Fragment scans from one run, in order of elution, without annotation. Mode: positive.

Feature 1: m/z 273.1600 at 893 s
91.0524 = 30 / 107.0602 = 98 / 108.0540 = 26 / 109.0678 = 27 / 117.0574 = 36 / 119.0798 = 32
121.0713 = 27 / 122.1110 = 35 / 124.0962 = 14 / 129.0669 = 23 / 131.0637 = 68 / 132.0703 = 11
134.1097 = 29 / 137.0572 = 14 / 146.0984 = 24 / 147.0627 = 42 / 155.0569 = 22 / 163.0635 = 37
166.0811 = 12 / 174.9991 = 31 / 253.1310 = 29 / 254.1012 = 29 / 255.1844 = 14 / 255.8426 = 10
255.9664 = 30 / 256.0401 = 24 / 257.1162 = 14 / 258.1359 = 150 / 258.7617 = 11 / 265.0227 = 30
271.1019 = 171 / 273.1613 = 1000

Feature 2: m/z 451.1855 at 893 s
97.0203 = 206 / 110.0656 = 148 / 123.0963 = 140 / 126.0491 = 163 / 200.0824 = 180 / 273.1211 = 1000
280.0543 = 134 / 285.0353 = 134 / 287.1009 = 227 / 291.1588 = 206 / 294.1288 = 137 / 295.2301 = 140
296.1099 = 157 / 310.1738 = 134 / 314.0524 = 148 / 319.2407 = 172 / 321.0782 = 247 / 327.0341 = 186
331.0292 = 247 / 337.2587 = 145 / 338.2598 = 142 / 340.1875 = 169 / 355.2139 = 142 / 359.2455 = 166
383.2203 = 151 / 386.1123 = 154 / 396.7529 = 148 / 398.3316 = 140 / 415.2603 = 166 / 416.2293 = 145
418.2390 = 151 / 434.2894 = 137 / 435.2207 = 151 / 436.2694 = 151 / 449.2215 = 392 / 451.1872 = 576

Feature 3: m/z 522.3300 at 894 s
105.0719 = 29 / 133.0970 = 30 / 263.2061 = 13 / 265.1793 = 14 / 267.1544 = 13 / 270.0632 = 26
273.1204 = 20 / 287.1156 = 16 / 288.0842 = 40 / 296.1808 = 17 / 301.0878 = 13 / 330.1606 = 13
333.1210 = 14 / 334.0999 = 18 / 344.0727 = 15 / 351.2731 = 15 / 354.2729 = 17 / 374.1115 = 21
379.2031 = 19 / 390.1843 = 18 / 396.2130 = 16 / 429.2600 = 17 / 437.1510 = 17 / 469.2860 = 27
470.2592 = 19 / 475.0738 = 15 / 487.3078 = 21 / 488.2923 = 50 / 489.3028 = 31 / 490.2067 = 16
504.3250 = 156 / 505.1729 = 21 / 505.3093 = 98 / 506.3234 = 171 / 520.1915 = 42 / 522.3287 = 1000

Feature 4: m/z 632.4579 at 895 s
97.0952 = 110 / 133.0873 = 136 / 257.1670 = 655 / 258.1656 = 241 / 266.0136 = 67 / 271.2204 = 80
273.1107 = 82 / 281.1861 = 68 / 282.2032 = 102 / 283.1729 = 113 / 287.1045 = 92 / 294.2348 = 70
303.1835 = 67 / 317.1663 = 89 / 322.2005 = 65 / 323.1751 = 69 / 334.2435 = 237 / 344.1335 = 69
345.1815 = 73 / 348.2980 = 71 / 350.2321 = 101 / 352.2459 = 141 / 355.1247 = 92 / 359.1590 = 71
403.2843 = 71 / 420.1711 = 92 / 459.2881 = 235 / 462.1028 = 67 / 465.3407 = 69 / 485.1342 = 92
597.4213 = 1000 / 598.4266 = 599 / 615.4200 = 285 / 630.2085 = 83 / 630.3995 = 103 / 632.4486 = 650

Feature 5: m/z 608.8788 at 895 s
95.0772 = 337 / 97.0939 = 275 / 107.0823 = 280 / 110.0563 = 492 / 119.0711 = 363 / 121.0725 = 290
162.0549 = 290 / 257.1682 = 865 / 258.1635 = 528 / 281.0878 = 270 / 284.1580 = 285 / 289.1103 = 357
295.2285 = 399 / 301.1628 = 295 / 307.0906 = 389 / 312.2062 = 373 / 313.1489 = 332 / 315.1957 = 383
317.2061 = 995 / 325.0529 = 321 / 325.1835 = 347 / 330.1821 = 301 / 359.1417 = 617 / 361.1825 = 316
380.0930 = 321 / 387.1552 = 301 / 390.2272 = 306 / 399.1323 = 280 / 405.1633 = 368 / 416.1273 = 383
471.1984 = 332 / 475.2283 = 316 / 521.3336 = 357 / 548.1404 = 580 / 606.3680 = 477 / 607.2593 = 1000

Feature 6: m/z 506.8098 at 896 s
98.0533 = 212 / 103.0769 = 194 / 108.0756 = 1000 / 120.0385 = 370 / 125.0715 = 183 / 189.0733 = 179
195.0479 = 176 / 256.0992 = 220 / 273.1584 = 908 / 277.0927 = 231 / 279.1322 = 212 / 282.0909 = 249
285.1738 = 238 / 319.2384 = 190 / 324.1886 = 176 / 329.1626 = 205 / 336.1473 = 187 / 343.0973 = 260
345.2143 = 271 / 354.2776 = 209 / 361.2688 = 198 / 389.0895 = 176 / 392.9201 = 190 / 394.2510 = 187
406.2178 = 190 / 408.3109 = 278 / 421.1455 = 692 / 470.3315 = 238 / 474.0860 = 176 / 475.1806 = 176
487.1748 = 377 / 488.2982 = 231 / 489.3513 = 176 / 491.1500 = 183 / 504.2966 = 179 / 505.2221 = 824

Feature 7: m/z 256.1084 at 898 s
91.0078 = 24 / 91.0510 = 18 / 93.0474 = 57 / 94.0651 = 24 / 95.0453 = 23 / 96.0431 = 32
102.0313 = 11 / 104.0438 = 22 / 105.0427 = 112 / 106.0301 = 65 / 107.0380 = 237 / 108.0451 = 47
109.0089 = 25 / 109.0952 = 18 / 110.9900 = 22 / 113.0886 = 20 / 118.0257 = 26 / 121.0722 = 105
122.0482 = 14 / 124.0645 = 50 / 128.1248 = 18 / 135.0267 = 22 / 135.1476 = 27 / 141.0484 = 10
151.1453 = 20 / 152.0306 = 16 / 153.0342 = 24 / 237.9461 = 16 / 256.1083 = 1000

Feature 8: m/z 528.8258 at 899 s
102.0652 = 76 / 113.0141 = 71 / 128.0452 = 81 / 130.0488 = 109 / 133.0920 = 64 / 252.1549 = 73
269.0851 = 67 / 272.0943 = 67 / 273.0528 = 73 / 273.1568 = 1000 / 274.1645 = 268 / 277.1424 = 87
289.1441 = 101 / 297.2044 = 67 / 299.2553 = 68 / 314.1366 = 87 / 325.1521 = 100 / 354.1231 = 80
358.1673 = 91 / 369.1284 = 93 / 372.1468 = 68 / 387.1217 = 81 / 390.1621 = 65 / 393.1861 = 65
395.1076 = 87 / 408.2583 = 72 / 428.1450 = 83 / 478.1251 = 69 / 480.1557 = 92 / 491.2777 = 84
493.3256 = 73 / 510.2288 = 81 / 513.2037 = 151 / 513.3765 = 79 / 526.2856 = 97 / 527.2217 = 196

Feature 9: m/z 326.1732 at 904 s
91.0502 = 39 / 102.0464 = 12 / 103.0523 = 21 / 104.0475 = 9 / 105.0630 = 23 / 106.0649 = 93
107.0745 = 24 / 109.0620 = 10 / 115.0506 = 21 / 116.0541 = 43 / 117.0568 = 99 / 118.0634 = 52
126.0402 = 8 / 128.0580 = 9 / 129.0522 = 8 / 130.0636 = 8 / 131.0709 = 16 / 132.0743 = 67
134.0602 = 176 / 135.0600 = 26 / 143.0721 = 15 / 146.0621 = 15 / 160.0698 = 20 / 171.0657 = 10
172.0727 = 9 / 188.0746 = 21 / 263.1952 = 9 / 264.2287 = 11 / 275.2079 = 20 / 283.0587 = 14
292.2117 = 10 / 293.2073 = 9 / 308.1537 = 9 / 311.1260 = 10 / 324.1971 = 9 / 326.1738 = 1000

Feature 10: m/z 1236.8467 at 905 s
335.2349 = 89 / 353.2464 = 547 / 354.2523 = 134 / 371.2542 = 220 / 372.2676 = 101 / 389.2673 = 728
390.2703 = 243 / 407.2816 = 57 / 408.3081 = 88 / 424.3052 = 700 / 425.3105 = 165 / 429.2556 = 60
813.5480 = 205 / 814.5593 = 119 / 815.5651 = 50 / 830.5754 = 1000 / 831.5815 = 539 / 832.5870 = 124
833.5872 = 41 / 835.5368 = 50

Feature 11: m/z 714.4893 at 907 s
98.0965 = 9 / 112.0756 = 9 / 257.1670 = 13 / 262.1165 = 6 / 273.1370 = 8 / 289.1170 = 29
290.1282 = 9 / 291.0860 = 7 / 292.2199 = 16 / 294.2450 = 10 / 304.1955 = 6 / 305.1507 = 6
306.0899 = 13 / 306.1985 = 20 / 307.1311 = 97 / 308.1320 = 21 / 309.1559 = 7 / 310.2383 = 17
311.1232 = 6 / 312.1361 = 8 / 312.2485 = 7 / 335.2391 = 6 / 338.0848 = 15 / 349.1617 = 7
353.2102 = 7 / 356.1023 = 102 / 357.1120 = 25 / 358.1080 = 10 / 359.1563 = 15 / 360.1576 = 14
696.4354 = 17 / 697.4159 = 7 / 711.3246 = 7 / 711.5197 = 6 / 712.4682 = 6 / 714.4927 = 1000

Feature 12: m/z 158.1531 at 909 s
88.0724 = 273 / 101.0740 = 166 / 102.0957 = 1000 / 106.9387 = 76 / 123.1607 = 229 / 130.0630 = 188

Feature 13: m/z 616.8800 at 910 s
96.0771 = 91 / 97.0603 = 87 / 98.0947 = 115 / 136.0529 = 67 / 261.1160 = 69 / 270.0819 = 58
273.1602 = 1000 / 274.1659 = 181 / 278.1506 = 59 / 289.0857 = 72 / 291.1475 = 61 / 294.1494 = 69
299.1773 = 69 / 322.1867 = 66 / 330.1158 = 61 / 333.2048 = 66 / 353.2407 = 130 / 355.1096 = 57
356.0973 = 83 / 361.2170 = 83 / 371.2429 = 78 / 372.2784 = 59 / 413.2839 = 59 / 445.3236 = 98
446.1821 = 72 / 449.2642 = 95 / 462.1320 = 59 / 483.1993 = 104 / 484.2017 = 69 / 495.1741 = 71
505.2384 = 78 / 602.2385 = 65 / 602.3917 = 79 / 608.3651 = 106 / 614.3478 = 140 / 615.3562 = 171

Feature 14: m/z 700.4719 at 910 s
98.0920 = 28 / 258.1447 = 22 / 271.1083 = 35 / 284.1940 = 21 / 292.1943 = 33 / 294.1012 = 34
294.2349 = 34 / 295.1385 = 22 / 295.6847 = 23 / 296.0988 = 26 / 321.1061 = 23 / 327.2233 = 24
334.2401 = 29 / 337.2661 = 23 / 343.1710 = 25 / 344.1950 = 23 / 353.2280 = 25 / 356.1093 = 46
357.1123 = 27 / 364.1070 = 24 / 373.1354 = 32 / 374.1772 = 23 / 380.3209 = 25 / 393.2712 = 34
407.1292 = 23 / 408.3047 = 23 / 439.1463 = 28 / 561.3801 = 26 / 565.0880 = 21 / 616.0135 = 21
680.4399 = 22 / 681.2565 = 23 / 697.3057 = 25 / 697.4867 = 26 / 698.3160 = 26 / 700.4750 = 1000

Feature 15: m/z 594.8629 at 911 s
109.0635 = 139 / 113.0533 = 147 / 153.9736 = 144 / 272.0993 = 139 / 273.1610 = 1000 / 274.1647 = 158
286.1918 = 139 / 308.1637 = 237 / 319.1079 = 134 / 320.1924 = 131 / 321.1658 = 131 / 330.1442 = 136
335.1700 = 125 / 336.1299 = 139 / 344.1828 = 166 / 356.1453 = 153 / 357.1007 = 166 / 358.1171 = 123
373.2663 = 128 / 397.9533 = 150 / 412.2242 = 131 / 416.1758 = 134 / 443.2019 = 177 / 455.1603 = 169
485.8510 = 158 / 542.3378 = 139 / 562.3169 = 180 / 575.1314 = 147 / 575.3614 = 153 / 576.4005 = 134
579.1948 = 248 / 580.2141 = 226 / 580.3625 = 264 / 592.2945 = 237 / 592.4009 = 275 / 593.2271 = 330

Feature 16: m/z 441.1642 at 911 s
104.0459 = 54 / 105.0641 = 95 / 106.0367 = 86 / 108.0797 = 116 / 110.0657 = 100 / 131.0688 = 77
148.0626 = 53 / 155.0511 = 61 / 267.2061 = 58 / 270.0098 = 50 / 273.1563 = 58 / 287.0933 = 88
300.0870 = 78 / 310.0923 = 53 / 312.1240 = 53 / 322.0990 = 50 / 323.0789 = 50 / 337.0851 = 50
338.0882 = 66 / 346.0437 = 48 / 351.2354 = 51 / 368.2524 = 53 / 369.2433 = 48 / 380.1021 = 74
391.0753 = 97 / 392.1107 = 48 / 398.0781 = 48 / 404.2624 = 49 / 421.2007 = 62 / 422.1766 = 53
422.3003 = 71 / 424.0941 = 90 / 425.1587 = 96 / 433.1927 = 56 / 439.2473 = 82 / 441.1671 = 1000

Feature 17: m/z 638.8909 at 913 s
133.0825 = 157 / 159.0779 = 60 / 160.0725 = 53 / 266.1229 = 59 / 269.0778 = 92 / 271.1177 = 82
272.1589 = 69 / 273.1575 = 1000 / 274.1659 = 74 / 281.1040 = 83 / 288.2924 = 69 / 294.2440 = 107
317.1838 = 129 / 326.1639 = 59 / 331.1863 = 95 / 352.2370 = 101 / 356.0967 = 61 / 357.1944 = 57
363.1228 = 77 / 373.2398 = 57 / 377.2048 = 77 / 393.1369 = 112 / 443.3647 = 54 / 450.1478 = 65
450.2854 = 79 / 490.3061 = 56 / 493.2890 = 60 / 503.1849 = 64 / 507.2128 = 69 / 548.1598 = 75
602.2165 = 61 / 618.2001 = 63 / 623.1771 = 82 / 630.3603 = 53 / 636.3724 = 86 / 637.2606 = 144

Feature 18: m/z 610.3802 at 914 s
109.1115 = 388 / 118.0605 = 483 / 133.0988 = 367 / 145.0652 = 361 / 146.0780 = 374 / 259.0984 = 401
278.0976 = 408 / 284.1852 = 388 / 288.1372 = 456 / 295.2196 = 517 / 305.1918 = 551 / 318.2158 = 388
319.1244 = 381 / 321.1322 = 388 / 321.2492 = 476 / 324.1100 = 585 / 327.1135 = 395 / 332.1138 = 551
336.1387 = 435 / 347.0950 = 381 / 352.2534 = 816 / 357.0930 = 401 / 366.2914 = 571 / 385.2889 = 517
399.2070 = 428 / 413.3257 = 558 / 417.1044 = 381 / 471.1125 = 401 / 480.1364 = 374 / 574.3595 = 571
575.3737 = 415 / 576.1290 = 395 / 591.2909 = 415 / 592.1856 = 388 / 592.3647 = 1000 / 608.2282 = 605

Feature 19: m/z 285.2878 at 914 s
50.9280 = 26 / 91.0497 = 86 / 92.0889 = 30 / 103.0457 = 50 / 104.0426 = 72 / 105.0736 = 78
106.0961 = 76 / 107.0650 = 50 / 108.0365 = 49 / 116.0449 = 41 / 118.0927 = 63 / 120.0443 = 38
121.0360 = 42 / 130.0634 = 65 / 135.0898 = 30 / 146.0005 = 19 / 146.1929 = 27 / 171.0266 = 31
240.2512 = 27 / 241.0562 = 56 / 259.1371 = 68 / 261.0961 = 56 / 266.1987 = 25 / 267.0668 = 48
268.0358 = 40 / 268.1955 = 63 / 268.7690 = 23 / 269.0730 = 29 / 270.1147 = 74 / 271.0388 = 33
271.1144 = 30 / 283.2378 = 40 / 285.2899 = 1000

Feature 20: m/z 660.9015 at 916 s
120.0453 = 80 / 133.0863 = 112 / 146.1071 = 73 / 259.1193 = 115 / 271.1656 = 75 / 273.1612 = 1000
283.1320 = 88 / 285.0781 = 95 / 294.0917 = 129 / 309.1093 = 90 / 317.2043 = 75 / 319.1586 = 117
325.1129 = 115 / 329.0844 = 75 / 331.1090 = 162 / 331.2495 = 132 / 334.2376 = 161 / 335.2155 = 135
337.1395 = 125 / 338.2130 = 148 / 341.1120 = 97 / 342.1410 = 78 / 348.2319 = 107 / 352.2540 = 462
356.0984 = 175 / 380.1408 = 77 / 388.2388 = 88 / 407.2076 = 77 / 410.3106 = 104 / 411.3147 = 102
412.1347 = 135 / 485.1069 = 74 / 632.3095 = 78 / 644.2194 = 95 / 658.4600 = 296 / 659.2552 = 138

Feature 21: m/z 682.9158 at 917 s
130.0400 = 76 / 263.0655 = 80 / 273.1599 = 1000 / 274.1663 = 201 / 291.1820 = 78 / 305.1051 = 96
310.2208 = 65 / 317.1899 = 88 / 319.1566 = 113 / 322.1778 = 105 / 327.2025 = 72 / 331.1115 = 73
338.1006 = 109 / 348.1903 = 101 / 352.2477 = 122 / 354.1424 = 75 / 355.1895 = 70 / 356.1058 = 67
357.2435 = 65 / 373.1154 = 66 / 380.1589 = 96 / 383.0710 = 86 / 386.1346 = 72 / 413.2833 = 65
430.3173 = 93 / 439.2506 = 65 / 453.1626 = 201 / 462.1393 = 76 / 493.2884 = 90 / 544.2215 = 106
622.2479 = 66 / 647.3177 = 92 / 649.2382 = 78 / 668.2333 = 101 / 680.3481 = 65 / 681.2382 = 86

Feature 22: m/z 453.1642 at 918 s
93.0536 = 7 / 108.0797 = 105 / 109.0810 = 6 / 110.0601 = 19 / 125.0833 = 6 / 133.0316 = 6
140.1071 = 12 / 254.0380 = 6 / 393.1332 = 6 / 421.1465 = 7 / 453.1648 = 1000

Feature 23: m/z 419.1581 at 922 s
96.0777 = 113 / 103.0521 = 152 / 263.0554 = 72 / 278.0842 = 67 / 291.0501 = 57 / 306.0742 = 90
324.0848 = 1000 / 325.0912 = 173 / 419.1602 = 465

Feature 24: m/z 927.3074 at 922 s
275.1384 = 46 / 325.0940 = 52 / 419.1668 = 42 / 420.1608 = 44 / 443.1161 = 62 / 453.1560 = 91
454.1938 = 43 / 475.1476 = 874 / 476.1472 = 1000 / 476.3597 = 53 / 477.1583 = 632 / 478.1570 = 68
500.2152 = 49 / 522.1729 = 51 / 524.1713 = 59 / 527.2440 = 41 / 755.1800 = 42

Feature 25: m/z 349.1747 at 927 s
104.0494 = 51 / 105.0320 = 142 / 117.0560 = 42 / 122.0547 = 123 / 127.0356 = 40 / 132.0457 = 98
134.0574 = 54 / 143.0686 = 48 / 146.0646 = 40 / 158.0592 = 62 / 248.0954 = 52 / 287.1577 = 51
288.1558 = 42 / 314.1593 = 41 / 321.1750 = 47 / 332.1460 = 1000 / 333.1522 = 209 / 334.1682 = 57
347.1137 = 69

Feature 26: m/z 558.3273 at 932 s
100.0722 = 150 / 116.0677 = 193 / 120.0814 = 235 / 156.0772 = 153 / 273.1469 = 394 / 279.0922 = 221
281.1004 = 201 / 289.0804 = 224 / 302.1844 = 419 / 310.0730 = 161 / 319.0884 = 170 / 319.2310 = 241
320.1637 = 176 / 330.1905 = 402 / 331.1122 = 176 / 333.1580 = 187 / 340.0687 = 207 / 354.2729 = 184
355.2444 = 215 / 373.2711 = 178 / 394.2902 = 184 / 396.3197 = 213 / 415.2672 = 411 / 419.7933 = 173
430.3370 = 442 / 431.3297 = 329 / 443.2662 = 1000 / 444.2545 = 198 / 498.1754 = 178 / 513.1644 = 176
523.2653 = 246 / 539.2799 = 161 / 542.1655 = 255 / 555.3873 = 314 / 556.1951 = 249 / 558.3242 = 538

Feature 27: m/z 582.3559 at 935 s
98.0606 = 96 / 120.0432 = 106 / 121.1121 = 108 / 129.0585 = 116 / 269.1503 = 108 / 274.1640 = 112
281.1148 = 112 / 291.0705 = 110 / 293.1043 = 141 / 299.1275 = 225 / 300.0820 = 120 / 308.1312 = 163
310.0815 = 92 / 321.1579 = 98 / 337.2020 = 161 / 341.2409 = 96 / 348.1393 = 92 / 361.1398 = 108
365.3172 = 131 / 366.3253 = 94 / 367.2614 = 291 / 377.2037 = 96 / 383.3462 = 195 / 385.2604 = 122
395.1728 = 100 / 404.2902 = 195 / 465.2366 = 104 / 534.1404 = 137 / 546.3014 = 98 / 547.3804 = 133
548.1661 = 106 / 552.2120 = 141 / 564.3445 = 285 / 565.2072 = 133 / 565.3652 = 139 / 582.3531 = 1000

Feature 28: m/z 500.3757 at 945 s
99.0731 = 172 / 117.0893 = 1000 / 119.0542 = 219 / 125.0756 = 162 / 137.0968 = 175 / 255.1547 = 172
256.1070 = 226 / 259.1086 = 162 / 271.0922 = 232 / 281.1737 = 199 / 286.0845 = 178 / 291.2061 = 394
292.2061 = 182 / 294.2491 = 202 / 297.1307 = 165 / 302.2450 = 151 / 309.2218 = 276 / 327.2114 = 175
349.2486 = 151 / 355.0846 = 158 / 355.2817 = 239 / 356.1081 = 168 / 364.0982 = 168 / 367.2797 = 168
380.1222 = 222 / 397.2604 = 162 / 425.2971 = 263 / 437.1063 = 155 / 437.3195 = 185 / 445.3228 = 162
481.1799 = 182 / 482.3052 = 212 / 483.3402 = 983 / 484.1714 = 263 / 484.3626 = 202 / 498.2906 = 263

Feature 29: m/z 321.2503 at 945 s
91.0496 = 426 / 95.0819 = 550 / 98.0904 = 131 / 103.0561 = 188 / 105.0681 = 286 / 107.0835 = 226
108.0460 = 95 / 108.1207 = 90 / 110.0569 = 110 / 112.0579 = 148 / 115.0511 = 110 / 117.0660 = 338
119.0875 = 253 / 121.0981 = 281 / 129.0675 = 164 / 131.0971 = 245 / 145.0946 = 133 / 149.0480 = 136
250.0952 = 131 / 252.1813 = 95 / 263.1783 = 169 / 269.1841 = 438 / 270.1962 = 212 / 271.1833 = 107
276.1384 = 207 / 276.2310 = 181 / 286.2302 = 148 / 287.1986 = 1000 / 288.1324 = 183 / 289.0671 = 105
303.2206 = 124 / 304.2073 = 310 / 305.1342 = 124 / 319.1075 = 114 / 319.2456 = 212 / 321.2488 = 436

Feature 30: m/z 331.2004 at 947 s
104.0581 = 54 / 119.0547 = 47 / 130.0651 = 65 / 145.0588 = 42 / 277.2108 = 70 / 285.1892 = 116
299.1925 = 106 / 305.0960 = 102 / 311.1753 = 129 / 312.1739 = 117 / 313.1904 = 1000 / 314.1924 = 247
329.1004 = 79 / 329.1808 = 70 / 331.1978 = 604

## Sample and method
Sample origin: Bacteria (unidentified marine isolate)
Acquired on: micrOTOF-Q II
Preparation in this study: Cultures in A1 liquid medium extracted with ethyl acetate; reverse phase C18 LC-MS on micrOTOF-Q II, electrospray positive mode.
Extract: ethyl acetate
Medium: A1 liquid medium
Insecticidal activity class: C
Method: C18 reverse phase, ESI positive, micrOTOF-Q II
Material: bacterial culture extract
Data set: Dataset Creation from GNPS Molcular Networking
